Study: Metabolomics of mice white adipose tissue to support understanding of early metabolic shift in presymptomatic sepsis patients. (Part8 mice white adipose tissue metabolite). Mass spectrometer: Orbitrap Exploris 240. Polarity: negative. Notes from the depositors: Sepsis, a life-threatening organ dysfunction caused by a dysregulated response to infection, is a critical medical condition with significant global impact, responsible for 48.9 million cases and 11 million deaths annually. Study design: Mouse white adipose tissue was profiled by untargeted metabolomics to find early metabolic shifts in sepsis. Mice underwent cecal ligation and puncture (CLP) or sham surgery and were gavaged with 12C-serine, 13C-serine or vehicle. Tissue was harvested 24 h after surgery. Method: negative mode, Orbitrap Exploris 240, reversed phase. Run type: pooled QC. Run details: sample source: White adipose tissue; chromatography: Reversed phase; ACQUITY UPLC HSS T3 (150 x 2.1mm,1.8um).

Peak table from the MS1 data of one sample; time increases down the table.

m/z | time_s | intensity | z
308.906 | 61 | 5.4e4 | -
305.909 | 61 | 5.2e4 | -
580.804 | 61 | 5.2e4 | -
275.906 | 61 | 4.9e4 | -
328.894 | 61 | 4.4e4 | -
274.879 | 61 | 4.1e4 | -
276.897 | 61 | 4.0e4 | -
116.986 | 61 | 3.7e4 | -
289.949 | 61 | 3.5e4 | -
278.874 | 61 | 3.4e4 | -
307.907 | 61 | 3.4e4 | -
452.844 | 61 | 3.4e4 | -
405.864 | 61 | 3.3e4 | -
134.875 | 62 | 2.1e5 | -
180.862 | 62 | 1.1e5 | -
178.865 | 62 | 8.1e4 | -
144.904 | 62 | 6.9e4 | -
182.860 | 62 | 5.1e4 | -
154.933 | 62 | 4.8e4 | -
334.824 | 62 | 4.5e4 | -
188.894 | 62 | 4.2e4 | -
110.943 | 62 | 4.0e4 | -
305.872 | 62 | 3.9e4 | -
118.966 | 62 | 3.9e4 | -
100.914 | 62 | 3.6e4 | -
306.829 | 62 | 3.5e4 | -
276.876 | 62 | 3.3e4 | -
336.822 | 62 | 3.3e4 | -
310.857 | 62 | 4.8e4 | -
140.868 | 62 | 3.9e4 | -
191.843 | 62 | 3.2e4 | -
98.907 | 64 | 1.6e5 | -
226.966 | 64 | 1.2e5 | -
100.905 | 64 | 6.6e4 | -
242.943 | 65 | 1.0e5 | -
258.916 | 65 | 1.8e5 | -
327.010 | 65 | 1.6e5 | -
213.086 | 65 | 1.2e5 | -
130.958 | 65 | 8.3e4 | -
84.991 | 65 | 7.3e4 | -
192.929 | 65 | 6.1e4 | -
596.780 | 65 | 4.3e4 | -
632.819 | 65 | 4.1e4 | -
196.894 | 66 | 6.9e4 | -
258.038 | 67 | 7.3e4 | -
183.963 | 68 | 2.0e5 | -
193.035 | 68 | 2.0e5 | -
203.087 | 68 | 1.6e5 | -
201.071 | 68 | 1.6e5 | -
191.995 | 68 | 1.1e5 | -
203.074 | 68 | 1.1e5 | -
138.860 | 68 | 1.1e5 | -
239.017 | 68 | 9.7e4 | -
289.033 | 68 | 8.5e4 | -
131.046 | 69 | 1.8e5 | -
147.030 | 69 | 9.4e4 | -
178.815 | 69 | 1.9e5 | -
241.758 | 69 | 1.6e5 | -
176.817 | 69 | 1.1e5 | -
222.811 | 69 | 1.1e5 | -
180.813 | 69 | 7.8e4 | -
96.960 | 70 | 2.1e5 | -
211.831 | 70 | 1.5e5 | -
243.755 | 70 | 1.4e5 | -
159.854 | 70 | 1.0e5 | -
300.049 | 70 | 9.9e4 | -
129.867 | 71 | 1.5e5 | -
219.863 | 71 | 1.4e5 | -
273.825 | 71 | 1.3e5 | -
181.838 | 71 | 1.1e5 | -
123.878 | 71 | 1.0e5 | -
237.847 | 71 | 8.9e4 | -
146.065 | 71 | 1.6e5 | -
256.822 | 71 | 8.3e4 | -
261.813 | 71 | 3.5e4 | -
127.051 | 72 | 2.1e5 | -
143.865 | 72 | 1.8e5 | -
270.935 | 72 | 1.2e5 | -
224.827 | 72 | 9.5e4 | -
272.932 | 72 | 8.6e4 | -
185.866 | 72 | 6.8e4 | -
253.827 | 72 | 6.5e4 | -
145.941 | 72 | 6.2e4 | -
183.848 | 73 | 2.1e5 | -
157.872 | 73 | 1.9e5 | -
191.855 | 73 | 1.5e5 | -
185.845 | 73 | 1.3e5 | -
131.083 | 73 | 1.2e5 | -
74.025 | 73 | 8.8e4 | -
243.924 | 73 | 7.4e4 | -
159.869 | 73 | 6.4e4 | -
165.837 | 73 | 5.5e4 | -
248.922 | 73 | 5.0e4 | -
162.830 | 73 | 4.7e4 | -
175.072 | 73 | 4.7e4 | -
159.879 | 73 | 4.6e4 | -
245.921 | 73 | 4.0e4 | -
229.937 | 73 | 1.9e5 | -
165.040 | 73 | 1.9e5 | -
185.947 | 73 | 1.8e5 | -
275.054 | 73 | 1.6e5 | -
143.952 | 73 | 1.4e5 | -
233.930 | 73 | 1.4e5 | 1
175.942 | 73 | 1.4e5 | -
124.991 | 73 | 1.2e5 | -
186.934 | 73 | 1.1e5 | -
292.072 | 73 | 1.0e5 | -
189.940 | 73 | 1.0e5 | -
141.936 | 73 | 9.9e4 | -
240.974 | 73 | 8.4e4 | -
299.919 | 73 | 6.0e4 | -
101.024 | 73 | 5.8e4 | -
354.073 | 73 | 5.8e4 | -
221.903 | 73 | 5.5e4 | -
177.913 | 73 | 5.2e4 | -
142.944 | 73 | 4.9e4 | -
311.843 | 73 | 4.0e4 | -
277.051 | 73 | 3.9e4 | -
147.049 | 74 | 2.0e5 | -
403.149 | 74 | 1.8e5 | -
367.105 | 74 | 1.7e5 | -
237.939 | 74 | 1.7e5 | -
270.911 | 74 | 1.6e5 | -
300.040 | 74 | 1.6e5 | -
293.049 | 74 | 1.3e5 | -
245.971 | 74 | 1.3e5 | -
102.056 | 74 | 1.1e5 | -
272.908 | 74 | 8.2e4 | -
119.035 | 74 | 8.1e4 | -
306.888 | 74 | 7.3e4 | -
308.885 | 74 | 6.9e4 | -
152.996 | 74 | 6.7e4 | -
113.024 | 74 | 5.0e4 | -
402.026 | 74 | 5.0e4 | -
105.017 | 75 | 7.4e4 | -
329.918 | 75 | 5.6e4 | -
161.046 | 75 | 5.5e4 | -
253.050 | 75 | 3.7e4 | -
247.810 | 75 | 2.0e5 | -
343.891 | 75 | 1.5e5 | -
256.772 | 75 | 1.1e5 | -
260.772 | 75 | 9.3e4 | -
249.808 | 75 | 8.0e4 | -
232.094 | 75 | 5.6e4 | -
229.882 | 75 | 4.6e4 | -
185.875 | 76 | 1.7e5 | 1
246.874 | 76 | 1.7e5 | -
157.845 | 76 | 1.4e5 | -
307.915 | 76 | 1.3e5 | -
179.842 | 76 | 1.2e5 | -
221.852 | 76 | 1.1e5 | 1
220.814 | 76 | 1.1e5 | -
177.845 | 76 | 9.7e4 | -
139.985 | 76 | 8.9e4 | -
301.926 | 76 | 8.8e4 | -
159.842 | 76 | 8.8e4 | -
297.775 | 76 | 7.1e4 | -
275.926 | 76 | 5.0e4 | -
209.908 | 76 | 4.1e4 | -
363.942 | 76 | 3.8e4 | -
184.879 | 76 | 3.3e4 | -
222.811 | 76 | 3.3e4 | -
225.099 | 77 | 9.5e4 | -
203.844 | 77 | 9.0e4 | -
313.950 | 77 | 6.3e4 | -
120.012 | 77 | 5.5e4 | -
208.901 | 77 | 3.7e4 | -
213.017 | 77 | 3.4e4 | -
194.103 | 77 | 1.8e5 | -
180.973 | 77 | 1.7e5 | -
308.099 | 77 | 8.0e4 | -
130.875 | 77 | 6.5e4 | -
174.865 | 77 | 5.7e4 | -
203.067 | 77 | 5.2e4 | -
162.077 | 77 | 3.9e4 | -
206.840 | 77 | 3.8e4 | -
277.973 | 77 | 3.7e4 | -
134.988 | 78 | 1.1e5 | -
143.884 | 78 | 7.1e4 | -
174.088 | 78 | 5.6e4 | -
187.873 | 79 | 1.6e5 | -
129.867 | 79 | 1.4e5 | -
219.863 | 79 | 1.4e5 | -
239.115 | 79 | 1.4e5 | -
189.870 | 79 | 1.2e5 | -
213.873 | 79 | 9.4e4 | -
238.858 | 79 | 8.3e4 | -
333.932 | 79 | 5.4e4 | -
145.881 | 79 | 4.6e4 | -
335.929 | 79 | 3.9e4 | -
217.851 | 79 | 3.3e4 | -
123.878 | 79 | 1.0e5 | -
265.851 | 79 | 7.2e4 | -
267.848 | 79 | 5.5e4 | -
240.855 | 79 | 5.2e4 | -
230.843 | 79 | 3.5e4 | -
171.879 | 79 | 3.5e4 | -
239.931 | 80 | 8.6e4 | -
247.962 | 80 | 7.4e4 | -
228.846 | 80 | 5.5e4 | -
